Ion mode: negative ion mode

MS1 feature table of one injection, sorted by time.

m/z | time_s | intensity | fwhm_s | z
134.986 | 201 | 1.2e1 | 2 | -
358.032 | 201 | 2.8e1 | 14 | -
210.907 | 203 | 1.6e1 | 5 | -
183.017 | 203 | 1.3e1 | 7 | -
274.989 | 204 | 4.1e1 | 4 | -
813.147 | 204 | 3.6e1 | 3 | -
934.075 | 204 | 3.4e1 | 3 | -
1093.066 | 204 | 2.6e1 | 3 | -
1413.182 | 204 | 2.6e1 | 2 | -
345.913 | 204 | 2.9e1 | 3 | -
899.108 | 204 | 2.8e1 | 3 | -
1343.193 | 204 | 2.7e1 | 4 | -
998.090 | 204 | 2.3e1 | 3 | -
832.065 | 204 | 6.1e0 | 6 | -
390.075 | 205 | 3.5e1 | 4 | -
935.058 | 205 | 3.0e1 | 5 | -
541.972 | 205 | 1.3e1 | 5 | -
499.964 | 205 | 2.9e1 | 2 | -
568.984 | 205 | 1.7e1 | 2 | -
115.923 | 205 | 1.1e1 | 4 | -
517.014 | 206 | 2.5e1 | 4 | -
769.207 | 206 | 2.9e1 | 2 | -
784.135 | 206 | 2.4e1 | 9 | -
535.026 | 206 | 1.0e1 | 3 | -
382.109 | 209 | 2.1e1 | 3 | -
134.988 | 209 | 1.0e1 | 4 | -
178.976 | 209 | 9.1e0 | 7 | -
482.050 | 210 | 3.9e1 | 2 | -
479.053 | 211 | 1.9e1 | 3 | -
206.972 | 211 | 1.1e1 | 5 | -
162.892 | 211 | 5.1e0 | 4 | -
115.920 | 212 | 9.1e0 | 4 | -
385.110 | 212 | 1.5e1 | 3 | -
162.983 | 212 | 1.1e1 | 4 | -
103.919 | 212 | 9.1e0 | 4 | -
247.060 | 213 | 3.1e1 | 4 | -
145.061 | 213 | 2.0e1 | 3 | -
785.156 | 213 | 7.7e0 | 5 | -
747.253 | 214 | 1.0e1 | 3 | -
611.149 | 215 | 9.2e0 | 5 | -
396.133 | 216 | 3.0e1 | 3 | -
107.053 | 216 | 1.3e1 | 5 | -
177.020 | 216 | 7.3e0 | 2 | -
902.257 | 216 | 6.1e0 | 4 | -
115.922 | 216 | 5.1e0 | 3 | -
609.154 | 216 | 3.4e1 | 4 | -
784.140 | 216 | 2.1e1 | 10 | -
358.023 | 217 | 1.7e1 | 4 | -
388.075 | 217 | 6.7e0 | 5 | -
195.033 | 217 | 4.1e0 | 6 | -
121.027 | 218 | 1.0e1 | 3 | -
103.919 | 218 | 1.0e1 | 5 | -
151.041 | 219 | 3.5e1 | 8 | -
105.033 | 219 | 9.3e0 | 5 | -
358.028 | 220 | 1.8e1 | 5 | -
134.991 | 220 | 7.1e0 | 6 | -
183.015 | 221 | 1.5e1 | 9 | -
262.864 | 221 | 6.1e0 | 10 | -
247.064 | 222 | 3.3e1 | 3 | 1
102.949 | 222 | 2.5e1 | 5 | -
450.033 | 223 | 1.0e1 | 4 | -
103.925 | 223 | 1.0e1 | 7 | -
827.265 | 223 | 6.1e0 | 5 | -
1136.307 | 224 | 9.1e0 | 4 | -
807.195 | 225 | 3.4e1 | 3 | -
777.170 | 225 | 2.3e1 | 3 | -
938.058 | 225 | 2.1e1 | 4 | -
738.217 | 225 | 7.1e0 | 5 | -
831.112 | 225 | 5.2e0 | 4 | -
101.026 | 225 | 1.3e1 | 4 | -
491.183 | 225 | 5.1e0 | 5 | -
134.868 | 225 | 3.0e0 | 4 | -
161.042 | 226 | 2.3e1 | 2 | -
115.920 | 226 | 7.1e0 | 5 | -
429.133 | 226 | 8.1e0 | 3 | -
162.982 | 227 | 7.9e0 | 9 | -
146.936 | 227 | 9.0e0 | 4 | -
358.030 | 229 | 2.4e1 | 4 | -
396.177 | 229 | 3.8e1 | 3 | -
455.099 | 229 | 1.8e1 | 5 | -
183.015 | 229 | 1.7e1 | 5 | -
515.072 | 230 | 2.4e1 | 4 | -
733.257 | 230 | 1.5e1 | 5 | -
147.047 | 230 | 9.1e0 | 3 | -
638.991 | 230 | 9.1e0 | 4 | -
1182.327 | 230 | 3.3e1 | 3 | -
222.058 | 230 | 3.2e1 | 4 | -
371.100 | 230 | 3.0e1 | 4 | -
439.034 | 230 | 2.9e1 | 3 | -
520.002 | 230 | 2.0e1 | 4 | -
149.025 | 230 | 1.8e1 | 3 | -
151.038 | 230 | 1.6e1 | 11 | -
423.087 | 231 | 2.7e1 | 3 | -
895.100 | 231 | 1.3e1 | 4 | -
535.036 | 231 | 2.7e1 | 2 | -
193.053 | 231 | 1.9e1 | 4 | -
910.207 | 231 | 6.1e0 | 4 | -
509.986 | 232 | 3.8e1 | 5 | -
594.159 | 232 | 4.1e1 | 4 | -
358.033 | 232 | 1.8e1 | 3 | -
